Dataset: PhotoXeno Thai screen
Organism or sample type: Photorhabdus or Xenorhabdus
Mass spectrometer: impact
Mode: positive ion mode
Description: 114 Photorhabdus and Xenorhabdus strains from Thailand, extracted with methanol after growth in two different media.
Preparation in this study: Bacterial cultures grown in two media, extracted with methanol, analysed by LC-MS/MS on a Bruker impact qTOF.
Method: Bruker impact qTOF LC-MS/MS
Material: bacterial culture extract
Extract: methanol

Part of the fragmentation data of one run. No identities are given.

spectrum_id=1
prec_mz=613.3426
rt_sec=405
#mz,rel_int
110.0711,13
116.0695,22
152.0586,14
155.0791,13
159.0919,19
183.1486,19
205.0977,13
211.1434,49
229.0973,25
229.1555,57
244.1299,26
254.1523,24
261.1339,38
281.1522,16
289.1286,16
296.1736,15
321.2259,17
322.2124,27
326.2055,26
360.1919,13
364.2370,18
427.2607,24
498.2327,13
509.2465,13
553.2319,20
570.2532,15
611.3185,43
613.3423,100
END

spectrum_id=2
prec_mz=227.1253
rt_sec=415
#mz,rel_int
97.0614,12
97.9676,45
97.9905,15
113.0344,13
115.0540,15
115.0744,17
118.9421,17
120.0538,11
121.0685,12
124.1097,18
125.0714,49
126.0761,14
128.9341,12
128.9533,13
129.0672,15
135.9417,20
137.0469,13
144.0440,24
144.0661,17
145.9296,11
148.0393,11
151.1010,12
152.0602,20
165.0501,11
168.0563,13
181.0972,100
207.0592,12
212.1978,21
END

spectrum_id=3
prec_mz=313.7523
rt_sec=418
#mz,rel_int
100.0370,9
107.0841,14
109.0723,12
114.0908,10
133.0612,22
142.0851,17
144.0279,9
144.0774,9
167.0597,100
168.0639,14
168.1135,7
171.0645,11
182.1096,8
184.0720,12
185.0725,61
189.0416,9
195.0528,21
211.0493,9
213.0659,33
213.0926,8
223.1052,8
233.0625,10
239.1066,9
243.0448,11
251.1136,9
268.1056,22
269.0881,8
306.0957,10
END

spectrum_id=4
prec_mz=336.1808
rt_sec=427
#mz,rel_int
97.9902,8
107.0852,7
109.0351,11
109.9890,9
114.0897,8
116.0691,23
127.0160,7
133.0606,9
138.0154,10
142.0854,7
145.0281,7
155.0421,100
169.0300,13
171.0040,7
187.0221,32
188.0241,7
197.0526,7
214.0600,11
215.0676,7
225.1455,21
230.1942,8
232.0710,6
250.1747,11
293.1542,7
309.1322,9
321.1816,7
322.1617,44
327.1497,18
END

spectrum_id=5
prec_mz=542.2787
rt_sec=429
#mz,rel_int
116.0696,100
120.0789,10
136.0752,53
155.0807,18
183.1495,32
187.1074,5
211.1425,7
213.0875,25
217.1338,6
229.1553,17
245.1285,6
261.1239,6
284.1612,12
312.1551,10
326.2083,8
337.2239,17
365.2197,11
367.2055,6
429.7264,8
437.2110,22
437.7116,13
468.7455,5
475.2179,11
485.7377,9
486.2416,9
528.2830,24
528.7825,11
542.2749,8
END

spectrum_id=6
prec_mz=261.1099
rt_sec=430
#mz,rel_int
95.0576,13
102.9467,15
105.0314,13
105.0678,31
106.0724,12
110.9989,8
115.0560,10
120.0833,16
128.0614,23
128.9194,8
131.0485,12
132.9941,8
136.0794,14
140.9889,8
146.9735,11
153.0666,11
154.0678,12
156.0819,16
161.9174,8
169.0972,8
177.0628,9
178.0950,10
180.1410,9
183.0912,100
184.0947,12
217.1548,9
257.1043,9
259.0861,9
END

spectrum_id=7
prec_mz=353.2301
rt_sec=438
#mz,rel_int
96.0795,24
100.0757,14
103.0512,14
111.1162,13
114.0514,15
120.0790,34
122.0864,17
131.0478,19
132.0736,14
139.9694,15
142.0856,16
151.0070,17
153.0384,14
154.0709,24
164.0608,17
170.0583,14
174.0757,19
187.0186,15
213.0578,13
251.0781,15
255.0637,15
260.0120,14
267.1229,14
308.2966,20
310.0935,17
326.0650,19
351.1931,18
353.2322,100
END

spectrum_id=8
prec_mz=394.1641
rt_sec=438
#mz,rel_int
98.0585,29
105.0319,29
120.0807,29
130.0497,23
130.0835,25
140.0706,33
144.0800,28
148.0227,24
149.0225,97
197.1266,26
209.1062,24
210.0890,23
224.0815,41
225.0927,97
226.0946,23
239.1044,36
263.1055,23
265.0864,29
267.1367,48
284.1204,21
291.1003,59
300.0981,30
308.1279,57
333.1486,27
348.1530,23
350.1758,100
351.1815,39
392.1674,48
END

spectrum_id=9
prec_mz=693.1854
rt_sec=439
#mz,rel_int
130.0491,7
145.0589,6
162.0216,16
177.0336,10
179.0484,33
207.0876,8
210.0143,8
211.0219,7
219.0890,15
220.0963,60
221.1014,7
229.1552,7
233.0585,17
265.0339,6
296.1288,29
297.1329,13
308.0907,85
308.1284,19
309.1355,32
310.1439,22
311.1511,91
312.1570,9
324.1029,12
326.2080,17
339.0560,9
340.0572,8
342.1158,100
343.1179,20
END

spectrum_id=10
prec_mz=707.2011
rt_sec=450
#mz,rel_int
107.9927,2
130.0486,4
177.0333,1
179.0480,2
194.0815,1
211.0203,6
220.0972,7
229.1548,2
231.0432,2
233.1042,4
234.1116,2
265.0316,4
283.1188,2
296.1257,2
306.1493,3
308.0925,3
322.1437,2
324.1595,100
325.1631,21
326.1675,3
326.2074,4
338.1197,2
340.0630,7
356.1316,26
357.1342,5
400.1212,2
439.2906,1
707.2050,2
END

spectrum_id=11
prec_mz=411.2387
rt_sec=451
#mz,rel_int
105.0319,100
105.0697,29
111.0431,34
115.0511,25
120.0437,29
126.1012,33
128.0707,77
129.0718,24
130.0855,56
131.0490,36
209.0619,32
211.0753,25
211.1425,28
229.0864,26
268.0963,51
269.1004,25
283.1197,46
286.1398,36
291.1001,26
292.1022,26
294.1251,31
297.1000,47
305.1164,36
307.1338,46
319.1043,38
327.1380,27
366.1705,25
369.1642,26
END

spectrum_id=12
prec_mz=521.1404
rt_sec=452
#mz,rel_int
131.0489,3
220.0973,12
233.1041,9
234.1080,2
239.1063,4
264.1005,5
267.1017,5
268.0975,6
281.1090,2
282.1123,6
283.1200,37
284.1245,5
296.1270,2
306.1485,6
307.1526,2
308.1272,2
322.1450,5
324.1594,100
325.1635,18
326.1656,3
338.1182,2
350.1394,2
354.1167,4
356.1313,18
357.1361,5
368.1497,3
400.1207,13
401.1236,3
END

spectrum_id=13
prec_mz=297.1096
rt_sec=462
#mz,rel_int
103.0522,22
105.0331,16
105.0701,17
118.9911,23
128.0611,16
129.0696,16
145.0175,21
155.0488,27
156.0529,13
164.9881,14
178.0793,16
181.1336,15
183.9967,24
185.0549,16
186.0322,14
189.1378,41
190.1374,24
201.0532,20
202.0544,15
203.9781,13
233.9947,14
239.1069,100
242.0933,16
244.0542,22
245.0447,16
254.1345,14
259.0862,19
277.1754,14
END

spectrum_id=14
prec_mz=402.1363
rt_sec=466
#mz,rel_int
103.0524,26
105.0320,28
117.0689,28
130.9996,24
135.0322,31
144.0807,100
145.0984,27
166.0859,22
181.1590,22
211.1360,36
211.1867,30
216.0894,24
217.0041,30
220.1228,23
229.1503,25
239.1082,32
243.0813,31
257.0947,28
268.1012,25
276.1340,23
283.1176,41
298.0593,30
311.0814,22
356.1317,66
357.1318,36
375.1838,22
384.1313,22
390.1764,26
END

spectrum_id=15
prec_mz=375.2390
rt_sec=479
#mz,rel_int
100.0733,10
106.0640,100
107.0665,15
118.0650,10
129.0715,12
131.0469,11
135.0908,63
141.0698,24
146.0603,25
174.1283,15
185.1666,30
188.0218,10
188.1409,9
220.1438,9
226.8969,9
248.1500,17
255.0589,9
258.1183,9
262.1201,11
302.1525,11
329.1856,18
329.6911,12
337.1717,10
338.1917,25
348.1613,11
360.1497,9
371.2440,10
372.2426,10
END

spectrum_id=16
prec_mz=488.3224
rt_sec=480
#mz,rel_int
106.0627,15
118.0641,20
130.0502,5
130.0644,5
135.0911,100
136.0956,13
185.1657,28
186.1665,5
187.0207,5
195.1120,4
213.1586,20
214.1653,4
231.0420,4
248.1756,24
252.1967,7
253.2276,5
268.1440,5
276.1710,10
277.1744,7
298.1492,4
303.2236,4
331.2250,4
350.2145,7
366.0941,6
366.2017,4
375.2391,15
387.2182,5
454.7181,4
END

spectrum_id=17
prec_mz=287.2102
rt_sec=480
#mz,rel_int
95.0852,28
98.9749,23
103.0531,24
105.0665,44
106.0737,32
107.0851,28
111.0799,24
115.0503,24
115.9571,35
116.0310,35
118.0623,58
118.9981,25
119.0613,23
120.0792,31
131.0012,47
131.0500,31
132.0767,25
134.0448,39
135.0260,42
135.0914,86
135.1158,31
141.0707,22
160.0477,26
161.1185,36
183.1155,31
185.1667,39
189.1373,100
203.1544,34
END

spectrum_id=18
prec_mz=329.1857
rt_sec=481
#mz,rel_int
97.0999,25
98.9852,21
105.0674,23
106.0637,100
114.0894,32
123.1150,31
139.0717,25
146.0595,26
165.0824,24
171.9830,23
185.0482,31
187.9688,31
205.1022,21
208.1346,24
209.1063,24
212.0869,26
214.9870,21
220.0274,21
229.1285,22
233.1702,23
234.0595,26
248.1753,30
254.0640,24
261.9759,21
269.0964,34
277.1615,26
281.1031,40
305.1451,29
END

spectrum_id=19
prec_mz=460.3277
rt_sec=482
#mz,rel_int
106.0635,15
120.0785,22
121.0985,18
123.0437,19
130.0840,18
131.0479,18
154.0732,20
188.1422,25
197.0269,16
235.1188,15
238.0485,15
239.1046,21
243.1104,15
268.0448,15
291.1027,19
294.1130,100
295.1174,28
296.1244,34
331.1271,16
345.1832,16
354.1102,15
357.1268,18
366.0809,17
384.1569,23
385.6534,15
386.1764,19
413.1898,17
456.1473,21
END

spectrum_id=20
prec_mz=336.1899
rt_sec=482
#mz,rel_int
106.0053,8
106.0641,100
121.1034,8
125.0964,8
130.0478,9
131.0003,8
136.1223,9
138.0576,13
140.1369,9
141.1476,8
142.0850,8
146.0608,18
147.0895,7
149.0121,12
177.1018,8
180.1035,11
188.1403,10
221.0961,8
246.0964,8
251.1052,8
253.0626,8
258.1399,11
287.1256,8
287.1981,9
291.1424,11
295.1232,9
311.1783,10
320.1792,13
END

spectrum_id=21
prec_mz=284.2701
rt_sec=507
#mz,rel_int
97.1007,22
100.0734,14
105.0310,34
105.0680,17
109.0975,16
115.0505,12
123.1148,11
128.0599,17
129.0732,10
131.0008,20
149.0136,16
155.0856,12
174.0198,14
184.0550,25
185.0566,11
197.0420,11
201.9021,11
212.0458,47
214.0615,14
214.2159,32
240.0404,38
241.0531,24
242.0541,26
258.0915,14
269.0468,15
270.0530,100
271.0558,22
284.2690,14
END

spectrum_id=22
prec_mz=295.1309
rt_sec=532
#mz,rel_int
105.0322,6
120.0792,42
134.0602,6
134.0956,8
135.0458,6
162.0913,11
173.0610,10
186.9310,6
188.0727,6
189.0776,9
190.0856,100
191.0873,10
205.1093,38
206.1127,8
213.0916,11
219.0814,10
235.0769,10
236.0840,12
237.0898,17
238.0883,21
249.0902,6
253.1091,10
264.1152,16
266.1178,41
279.1373,11
280.1335,22
281.1380,31
282.1435,10
END

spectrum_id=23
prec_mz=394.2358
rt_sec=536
#mz,rel_int
105.0342,19
130.9990,21
132.0551,19
149.0233,100
150.0274,20
158.0584,20
175.1159,25
183.1170,23
188.9200,22
197.1316,30
214.9886,25
215.0876,21
221.0568,20
252.9953,20
268.0957,20
269.9733,31
285.0211,24
293.0243,27
294.0287,33
295.0500,21
295.1718,20
312.0450,26
320.1303,22
328.0791,25
329.0830,22
339.0327,22
352.1895,21
357.0489,34
END

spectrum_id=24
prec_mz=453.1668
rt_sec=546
#mz,rel_int
107.0861,18
118.0583,11
119.0836,15
126.0990,11
131.0054,17
136.0573,11
141.0679,12
155.8979,12
170.0606,11
176.9683,12
206.9172,11
214.9346,12
215.9576,12
219.0136,12
233.0070,11
244.9938,12
250.1690,13
252.1451,13
256.0180,13
262.0864,11
271.0995,11
275.1957,12
312.0095,12
350.6784,11
363.0393,13
373.0821,14
393.6569,19
453.1665,100
END

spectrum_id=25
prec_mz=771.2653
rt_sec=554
#mz,rel_int
334.1086,4
382.1445,11
383.1487,5
409.1523,4
410.1385,67
411.1423,22
412.1540,7
413.1607,4
437.1479,13
438.1564,100
439.1604,34
440.1641,8
444.1292,4
449.1261,4
455.1602,6
466.1271,4
467.1384,7
471.1358,46
472.1420,20
473.1372,4
483.1557,10
484.1618,23
485.1664,4
500.1151,12
501.1191,4
517.1423,99
518.1450,31
519.1459,11
END

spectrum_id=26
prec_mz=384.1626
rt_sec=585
#mz,rel_int
185.0410,12
213.0367,87
214.0400,13
215.0359,6
227.0509,5
227.0888,61
228.0927,12
237.0734,4
240.0597,11
241.0312,100
242.0370,22
243.0389,5
255.0476,14
255.0836,76
256.0527,4
256.0864,13
257.0812,6
265.0685,5
268.0412,11
283.0788,88
284.0825,15
294.0576,8
295.0642,4
323.0962,4
324.1055,69
325.1095,13
366.1518,14
367.1575,4
END

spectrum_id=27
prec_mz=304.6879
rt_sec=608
#mz,rel_int
105.0328,6
105.0670,10
112.0491,5
122.0941,13
122.1237,4
131.0480,5
176.0857,5
180.0803,4
198.0988,4
198.1311,6
202.0809,5
202.1093,4
206.0690,4
207.0985,5
207.1315,4
236.1310,6
246.1936,5
251.0824,31
263.1148,5
265.0968,6
266.1047,51
274.1881,5
281.1294,100
285.1680,6
293.0909,9
296.7015,6
297.2029,4
304.6894,5
END

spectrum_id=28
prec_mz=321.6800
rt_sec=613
#mz,rel_int
105.0689,32
109.0348,26
120.0815,27
179.0918,37
181.0969,37
197.1059,33
198.1287,65
205.0908,49
208.1279,35
209.1148,44
221.1219,36
234.1312,55
239.1382,41
262.1330,44
273.1715,29
282.1764,100
284.1619,39
286.1449,30
291.1823,28
291.6838,34
295.6784,47
296.1807,63
296.6808,30
304.6857,50
304.7344,33
313.1806,29
313.6932,91
314.6918,28
END

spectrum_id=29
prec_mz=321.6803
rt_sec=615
#mz,rel_int
95.0834,33
123.1165,14
171.0922,19
188.0983,16
196.0988,14
206.1237,13
230.1357,20
239.1374,25
240.1563,14
247.1290,14
248.1453,14
263.1434,16
282.1766,45
291.1837,21
292.1365,16
295.6818,87
296.1846,19
304.6859,100
305.1898,58
305.6872,17
312.6786,19
313.1715,15
313.6918,89
314.1913,27
314.6961,22
319.3283,14
320.1651,83
321.6793,65
END

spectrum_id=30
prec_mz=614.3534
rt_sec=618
#mz,rel_int
97.0268,3
106.0357,3
121.1031,4
137.1352,3
175.0349,3
207.0852,3
228.0758,4
270.9862,3
427.2318,3
437.2920,4
443.1806,6
461.1495,4
461.1996,4
465.1505,4
483.2976,4
486.6836,5
512.8746,3
520.2259,3
567.2893,3
572.1476,3
582.3920,3
583.3795,5
609.3801,11
610.1830,4
610.3812,100
610.4873,3
611.3863,29
612.3901,4
END

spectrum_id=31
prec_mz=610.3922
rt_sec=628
#mz,rel_int
167.9811,1
200.1833,1
214.9152,1
244.0758,1
245.1286,1
264.9798,1
269.9843,1
273.9877,1
288.1142,1
301.9769,1
320.2337,1
325.2723,2
335.0170,1
365.1388,1
366.1348,1
369.0071,1
387.1143,1
417.1561,1
423.1456,1
446.2284,1
461.1730,1
474.2734,1
522.2150,1
580.3799,1
582.3984,2
608.3771,11
608.4562,1
610.3929,100
END

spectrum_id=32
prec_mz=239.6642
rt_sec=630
#mz,rel_int
103.0534,2
105.0683,100
106.0722,13
106.0876,2
122.0950,25
123.0557,2
123.1000,2
136.0750,4
140.0949,5
151.0893,4
154.1127,8
157.0865,2
165.1047,14
174.0775,3
181.0872,3
182.0938,2
186.2210,23
187.2247,2
189.0971,3
190.1053,3
196.1032,4
203.1123,5
204.1191,29
211.1289,2
215.9697,5
218.1349,81
225.1445,24
226.1484,3
END

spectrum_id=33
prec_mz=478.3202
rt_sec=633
#mz,rel_int
95.0849,8
98.9793,8
107.0479,7
120.9674,8
125.0934,5
136.1010,9
145.9964,6
162.9753,6
164.0063,12
195.0031,11
270.0661,7
296.9758,6
311.2599,29
311.3133,6
313.2718,22
314.2692,8
325.2841,6
329.0860,7
330.0102,5
332.6941,8
339.2938,7
413.1058,7
415.2238,11
433.2294,64
434.2331,17
472.5329,8
476.2707,22
478.3224,100
END

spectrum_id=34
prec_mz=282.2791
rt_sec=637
#mz,rel_int
95.0843,18
98.9732,10
99.9821,12
112.9497,9
112.9931,8
116.9519,11
116.9706,18
121.1024,13
129.0972,9
131.0001,33
136.1208,8
137.0904,8
137.1369,9
139.0754,8
141.0686,10
157.0427,8
164.9279,9
167.0849,13
168.0830,12
172.9105,8
173.9218,12
180.0799,17
181.0900,11
224.0684,12
265.2161,17
273.9789,12
280.2010,11
282.2783,100
END

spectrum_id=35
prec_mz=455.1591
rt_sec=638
#mz,rel_int
95.0840,2
97.0987,2
98.9836,4
107.0839,1
109.1003,4
119.0846,5
123.1168,2
124.0140,1
135.0794,2
142.0254,2
155.0095,9
173.0215,1
198.0517,2
216.0609,2
239.2379,2
263.1281,2
282.2787,100
283.2815,24
284.2864,2
299.2564,7
300.2605,1
300.2881,2
313.2733,55
314.2784,12
315.2826,2
393.2391,1
394.2400,1
455.1589,25
END

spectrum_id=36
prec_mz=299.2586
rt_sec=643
#mz,rel_int
95.0842,39
105.0671,43
112.0381,18
115.9607,24
116.1059,19
117.9608,22
127.9855,19
129.0523,17
136.9326,20
138.9673,22
154.9379,26
156.9737,18
163.0185,18
163.9910,20
166.9781,24
167.9956,24
170.9107,35
196.0768,32
218.1027,21
233.1068,21
250.2224,18
250.9935,20
257.1067,18
258.0638,19
274.1625,25
278.2382,18
285.1369,32
299.2587,100
END

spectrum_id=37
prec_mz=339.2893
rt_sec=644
#mz,rel_int
119.0792,12
130.9997,12
131.0492,12
136.0497,12
139.0760,11
157.0645,13
170.0581,15
194.0896,16
195.0512,11
211.0798,16
212.1022,20
215.0958,11
239.0919,12
244.8352,11
252.1182,12
254.1342,18
263.1426,14
287.1074,11
289.1467,11
297.1739,15
311.1801,32
311.6835,11
319.6807,33
320.1799,17
328.6884,100
329.1930,15
336.2708,19
337.6931,55
END

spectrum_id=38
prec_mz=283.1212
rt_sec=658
#mz,rel_int
97.0653,2
101.9484,2
103.0015,2
105.0690,3
107.0847,4
118.9970,2
121.0125,23
122.0138,3
123.0086,4
136.9306,4
137.0083,16
138.0086,2
149.0238,3
153.0036,8
167.0729,2
168.0803,2
180.0804,100
181.0861,18
184.0474,3
195.0921,3
200.8653,3
227.1630,2
244.0248,2
268.0965,6
271.1151,2
280.2044,3
280.7032,2
283.1230,4
END

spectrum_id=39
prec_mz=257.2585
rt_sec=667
#mz,rel_int
101.9465,2
103.0531,2
105.0452,2
117.9598,4
119.9540,3
128.0602,5
129.0686,2
140.0591,2
141.9757,1
154.0659,3
155.0697,4
156.0798,6
156.1395,2
165.0686,2
167.0729,16
168.0747,3
170.1105,2
181.0736,2
182.0851,2
183.0909,5
188.9420,2
200.2375,39
201.1036,2
201.2410,12
220.2011,1
230.1300,2
254.0800,2
257.2591,100
END

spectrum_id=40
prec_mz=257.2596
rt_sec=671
#mz,rel_int
95.0840,7
98.0588,3
99.1168,3
103.0731,4
105.0418,3
115.9630,4
117.9587,3
119.9548,4
120.9549,4
129.0702,7
130.0655,4
135.9665,3
138.9861,3
139.1119,3
151.0751,3
155.0592,3
156.0812,5
166.0615,3
167.0736,26
168.0757,4
183.0913,23
200.2369,61
201.2420,3
202.8672,4
202.8833,3
218.0665,3
240.1018,3
257.2583,100
END

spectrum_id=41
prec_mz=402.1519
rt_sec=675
#mz,rel_int
117.0571,16
120.0438,23
134.0186,5
148.0210,100
149.0229,20
173.0424,36
174.0459,5
206.0962,16
210.0669,16
215.0529,6
219.1040,15
225.0347,9
239.1074,18
243.0480,72
244.0476,13
254.1304,12
268.0938,5
283.1172,7
285.0946,12
292.1331,7
310.0886,20
322.0900,5
325.1094,10
326.1190,9
354.1468,5
368.1641,11
369.1720,16
400.1354,9
END

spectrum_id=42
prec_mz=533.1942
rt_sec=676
#mz,rel_int
105.0311,7
111.0429,100
112.0461,7
227.0710,4
269.1161,6
309.0918,11
330.8568,5
337.0882,15
338.0859,8
340.2199,5
343.0921,5
387.1329,5
393.1471,18
394.1516,8
405.1686,5
417.1484,5
421.1430,47
422.1427,14
423.1544,4
423.1825,5
430.1713,4
433.1411,8
449.1404,8
463.1592,6
491.1514,5
529.3187,7
531.3616,5
533.1947,15
END

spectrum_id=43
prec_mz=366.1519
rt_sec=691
#mz,rel_int
133.0285,1
211.0573,1
213.0365,1
227.0883,4
239.0512,4
240.0576,1
241.0329,1
255.0486,1
255.0832,2
266.0652,1
267.0488,3
268.0441,1
280.0417,1
281.0527,1
283.0778,1
294.0576,2
308.0740,17
309.0767,5
310.0884,2
311.0935,1
323.0978,25
324.1014,7
325.0993,1
336.1045,4
337.1069,2
350.1206,2
351.1283,2
366.1520,100
END

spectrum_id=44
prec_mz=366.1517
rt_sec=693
#mz,rel_int
211.0593,1
213.0381,1
227.0889,2
239.0503,1
240.0573,1
241.0316,1
255.0497,1
255.0834,2
266.0646,1
267.0479,1
268.0440,2
269.0486,1
294.0611,1
308.0732,6
309.0782,2
310.0889,3
311.0922,1
322.0898,4
323.0974,10
324.1020,3
336.1056,10
337.1120,13
337.1530,1
338.1135,2
339.1080,1
350.1194,1
351.1296,1
366.1516,100
END

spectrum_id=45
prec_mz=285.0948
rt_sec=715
#mz,rel_int
97.0629,13
105.0686,8
107.0824,9
109.0267,10
109.0994,12
116.0470,9
119.0824,12
130.0730,9
137.9666,8
143.0693,14
149.0048,9
165.0719,9
178.9956,10
180.0807,100
181.0648,10
181.0869,60
197.0434,14
198.0911,12
199.1566,11
210.0689,31
211.0702,9
215.8914,10
225.0339,15
226.0391,9
242.0385,10
243.0475,68
244.0523,15
271.1249,18
END

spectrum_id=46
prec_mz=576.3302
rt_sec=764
#mz,rel_int
111.0433,3
119.0845,100
120.0881,8
129.0533,3
133.0639,12
134.0682,1
135.0792,4
243.1025,1
263.1277,15
264.1303,2
307.1184,1
397.2010,4
398.2022,1
411.1803,1
531.2744,5
532.2742,3
END

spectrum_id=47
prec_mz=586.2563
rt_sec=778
#mz,rel_int
370.1813,1
373.1463,1
388.1699,11
389.1714,4
398.1764,1
418.1791,2
419.1870,3
432.1591,2
432.1938,3
443.1859,5
444.1940,2
446.2105,7
447.2154,3
458.2111,24
459.2153,7
460.1927,3
460.2125,3
461.1959,1
474.2066,29
474.2670,1
475.2129,46
476.2158,17
477.2193,4
502.1976,3
503.2058,1
542.2661,2
543.2748,1
586.2581,100
END

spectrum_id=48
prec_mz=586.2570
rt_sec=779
#mz,rel_int
387.1625,1
388.1692,8
389.1724,2
398.1736,1
418.1819,1
419.1875,1
432.1581,1
432.1947,1
443.1868,2
444.1941,1
446.2104,4
447.2167,1
458.2115,15
459.2131,5
460.1928,1
460.2171,1
474.2056,17
475.2136,37
476.2172,10
477.2208,1
502.2008,2
514.2715,1
542.2671,1
543.2699,1
544.2115,1
558.2643,1
586.2584,100
END

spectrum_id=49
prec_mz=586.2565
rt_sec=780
#mz,rel_int
373.1478,1
388.1692,6
389.1732,2
398.1765,1
418.1791,1
419.1890,1
432.1599,1
432.1974,1
433.1958,1
443.1859,2
444.1916,1
446.2101,3
447.2195,2
458.2102,14
459.2145,4
460.1906,1
460.2149,1
474.2057,15
475.2135,35
475.2884,1
476.2165,10
477.2213,2
502.2007,2
503.2027,1
514.2769,1
542.2691,1
543.2661,1
586.2579,100
END

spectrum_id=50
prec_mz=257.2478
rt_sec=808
#mz,rel_int
95.0845,8
97.0651,5
103.0728,24
105.0690,10
107.0847,7
111.0797,7
115.9620,6
117.0910,4
121.0999,9
123.1148,5
128.0595,6
129.0695,19
130.0626,4
131.0864,4
156.0799,4
157.0861,4
162.0941,4
166.0654,21
167.0723,100
168.0761,12
181.0772,8
182.0843,10
183.0919,23
184.0940,4
213.1384,4
228.9004,5
246.1287,4
255.1248,5
END

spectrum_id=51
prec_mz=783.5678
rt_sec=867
#mz,rel_int
301.1407,4
393.2969,100
394.3003,22
395.3030,3
413.2658,58
414.2694,13
415.2722,2
END

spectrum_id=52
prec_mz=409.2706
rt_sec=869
#mz,rel_int
95.0106,2
119.0843,2
129.9868,2
135.0030,3
144.0837,2
148.0336,2
171.0053,10
175.0332,2
175.1471,2
184.8866,4
189.0162,37
196.1120,2
207.0217,2
212.1122,2
214.0074,2
214.9416,2
248.2374,2
266.2127,2
301.1409,100
302.1430,10
319.1532,4
330.1607,2
337.2672,2
358.3192,2
364.9078,3
406.3526,2
407.2597,3
407.3531,6
END
